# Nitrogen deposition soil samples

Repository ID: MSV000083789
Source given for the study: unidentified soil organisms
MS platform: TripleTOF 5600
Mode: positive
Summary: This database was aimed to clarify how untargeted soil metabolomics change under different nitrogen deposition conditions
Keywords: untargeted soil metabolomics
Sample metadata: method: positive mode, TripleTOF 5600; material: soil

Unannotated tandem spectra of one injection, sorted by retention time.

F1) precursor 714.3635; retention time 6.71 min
over 70%: 714.364
10 to 30%: 163.075; 133.065; 269.113
up to 10%: 637.256; 119.047; 145.065; 189.089; 325.152; 173.097; 307.149; 679.363; 107.052; 267.098; 117.088; 147.082; 547.258; 193.079

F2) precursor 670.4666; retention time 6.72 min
over 70%: 280.261
30 to 70%: 263.238
10 to 30%: 298.277; 599.322
up to 10%: 296.256; 280.286; 151.110

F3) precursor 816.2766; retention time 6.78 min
over 70%: 816.274
30 to 70%: 309.076
10 to 30%: 563.163; 291.065; 399.119
up to 10%: 399.130; 308.072; 563.184; 91.054; 290.059; 307.138; 427.118; 321.079; 427.109; 223.168; 163.073; 456.176; 445.135

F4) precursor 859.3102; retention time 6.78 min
over 70%: 309.077
10 to 30%: 563.181; 291.071; 399.127
up to 10%: 681.218; 91.059; 161.059; 427.101; 427.120; 321.076

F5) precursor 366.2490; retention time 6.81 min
over 70%: 302.227
30 to 70%: 348.240
10 to 30%: 133.063; 69.043
up to 10%: 302.206; 89.061; 67.054

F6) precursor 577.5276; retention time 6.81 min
over 70%: 280.262
10 to 30%: 245.228; 263.238; 253.089; 109.099
up to 10%: 280.158; 263.231; 263.252; 246.227; 81.077; 149.135; 167.133

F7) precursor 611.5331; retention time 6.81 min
over 70%: 280.263
30 to 70%: 318.239; 316.227; 281.262; 263.236; 279.228
10 to 30%: 245.225; 296.257; 279.243; 121.099; 280.237; 316.291; 179.177
up to 10%: 319.243; 175.148; 137.129; 210.184; 135.115

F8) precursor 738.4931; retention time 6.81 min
over 70%: 280.262; 223.056
30 to 70%: 738.499
10 to 30%: 280.276; 245.226; 720.498; 263.235; 441.239; 720.462; 123.119; 296.260; 364.240; 443.192; 219.174
up to 10%: 320.249; 318.219; 318.245; 443.211

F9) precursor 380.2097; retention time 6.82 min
over 70%: 334.205
10 to 30%: 380.212; 352.223; 196.101
up to 10%: 220.103; 316.189; 314.171; 194.085; 314.185

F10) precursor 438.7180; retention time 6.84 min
over 70%: 375.184; 424.714
30 to 70%: 425.217; 302.124; 336.170
10 to 30%: 165.027; 229.025; 252.112; 72.080; 142.155
up to 10%: 335.660; 285.096; 219.110

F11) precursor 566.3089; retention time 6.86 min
over 70%: 566.311; 163.075
30 to 70%: 280.266; 133.065; 145.066
10 to 30%: 107.048; 279.123; 147.080; 251.111; 325.143; 177.089; 121.063; 320.249; 307.136; 263.237; 269.121; 105.073; 173.092

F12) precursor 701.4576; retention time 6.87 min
over 70%: 701.461; 665.597
30 to 70%: 401.352; 384.320
10 to 30%: 665.625
up to 10%: 320.257; 280.258; 406.339; 404.243; 648.332; 123.116; 286.118; 296.261; 264.249; 133.063; 285.125

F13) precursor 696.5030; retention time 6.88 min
over 70%: 661.462; 562.393
30 to 70%: 679.467; 463.324; 350.245
10 to 30%: 435.332; 181.097; 381.200; 399.221; 281.079; 696.510; 650.463
up to 10%: 313.108; 650.406; 382.306; 399.255; 283.233; 318.202

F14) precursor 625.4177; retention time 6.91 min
over 70%: 296.257
10 to 30%: 279.232
up to 10%: 330.169; 261.090; 399.235; 109.101

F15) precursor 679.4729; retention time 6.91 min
over 70%: 562.386; 661.468; 463.331
30 to 70%: 562.363; 562.402
10 to 30%: 435.322; 366.294; 350.249; 142.157; 181.092; 449.303; 181.098; 382.219; 382.307; 153.101; 679.469
up to 10%: 318.254; 82.065

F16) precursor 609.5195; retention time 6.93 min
over 70%: 296.259
30 to 70%: 279.232
10 to 30%: 297.260; 355.069
up to 10%: 314.337; 221.088; 261.221; 109.101; 281.048; 280.267; 280.233; 266.995; 95.087; 251.237; 318.245; 278.243; 160.085; 81.071

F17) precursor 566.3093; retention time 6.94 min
over 70%: 566.306
30 to 70%: 237.142
10 to 30%: 107.051; 163.073; 145.066; 121.063; 147.082; 271.191; 133.067; 105.069; 189.090; 325.129
up to 10%: 135.116; 295.127; 120.078; 213.092; 549.290; 133.057

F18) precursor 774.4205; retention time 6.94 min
over 70%: 163.074; 325.153; 280.261; 177.089
30 to 70%: 147.085; 133.063
10 to 30%: 223.132; 181.088

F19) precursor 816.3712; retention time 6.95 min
over 70%: 816.369
10 to 30%: 799.486
up to 10%: 145.064; 163.076; 159.082; 799.547; 121.066; 521.302; 147.080; 133.066; 265.122; 189.088; 325.150; 303.099; 263.103; 184.119; 183.078; 177.092

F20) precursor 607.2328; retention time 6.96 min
over 70%: 310.228; 294.141; 209.085
30 to 70%: 83.050; 223.096; 280.272; 296.254; 210.078; 293.144; 589.259; 191.070
10 to 30%: 178.060; 427.359; 224.104; 235.171; 131.052; 210.100; 194.094

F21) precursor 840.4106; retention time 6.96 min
over 70%: 601.234; 703.304
30 to 70%: 279.119; 323.139; 823.353; 320.255
10 to 30%: 467.147; 481.155; 375.131; 439.173
up to 10%: 703.341; 499.191; 339.126; 161.059; 107.047

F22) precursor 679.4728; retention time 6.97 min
over 70%: 661.458; 382.225
30 to 70%: 350.248; 463.332; 562.402; 679.476; 463.314; 364.215; 382.206
10 to 30%: 181.090; 492.317; 435.335; 409.316; 215.078; 381.236; 213.162; 562.372
up to 10%: 86.097

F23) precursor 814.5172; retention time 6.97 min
over 70%: 814.514; 797.482
30 to 70%: 797.513
10 to 30%: 616.370; 182.117; 200.127; 417.251
up to 10%: 796.544; 172.133; 598.393; 751.439; 399.242; 670.401; 272.156; 598.371

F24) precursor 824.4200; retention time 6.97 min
over 70%: 285.112
30 to 70%: 253.087
10 to 30%: 687.305; 483.178; 585.233; 483.157; 585.263; 451.144
up to 10%: 527.163; 285.139; 806.459; 718.455; 529.350; 527.265; 789.497; 322.117; 553.222; 527.323

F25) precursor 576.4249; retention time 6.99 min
over 70%: 280.261
30 to 70%: 149.023
10 to 30%: 263.236; 245.224; 279.156
up to 10%: 205.084; 296.260; 280.238; 279.235; 281.262; 179.180; 161.132; 121.100; 123.119; 95.086; 133.103; 167.039; 83.084

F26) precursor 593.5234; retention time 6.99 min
over 70%: 296.258
30 to 70%: 279.232
10 to 30%: 280.262
up to 10%: 127.111; 297.263; 169.122; 261.225; 135.116; 263.237; 245.228; 278.244

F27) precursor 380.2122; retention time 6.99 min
over 70%: 334.204
10 to 30%: 332.192; 102.128
up to 10%: 262.114; 169.100; 210.080

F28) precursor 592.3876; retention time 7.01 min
over 70%: 297.261; 296.258
30 to 70%: 279.231; 280.235
up to 10%: 127.111; 280.264; 262.224; 169.122; 261.221; 135.116; 81.070; 95.085; 263.237; 243.211; 278.250; 128.115; 149.023; 109.102

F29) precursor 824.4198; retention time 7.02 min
over 70%: 285.112
30 to 70%: 585.240; 687.322; 483.177; 253.083; 323.130
10 to 30%: 687.293; 425.189; 451.154; 280.262; 291.101
up to 10%: 529.307; 161.060; 553.235; 345.123; 527.291; 426.202; 147.042

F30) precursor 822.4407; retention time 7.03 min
over 70%: 296.257
30 to 70%: 323.130; 425.193
10 to 30%: 291.103; 279.231
up to 10%: 527.320; 161.059; 318.244; 137.058; 501.218; 307.094; 527.215; 525.303; 260.084; 279.241; 265.176; 452.161; 95.090
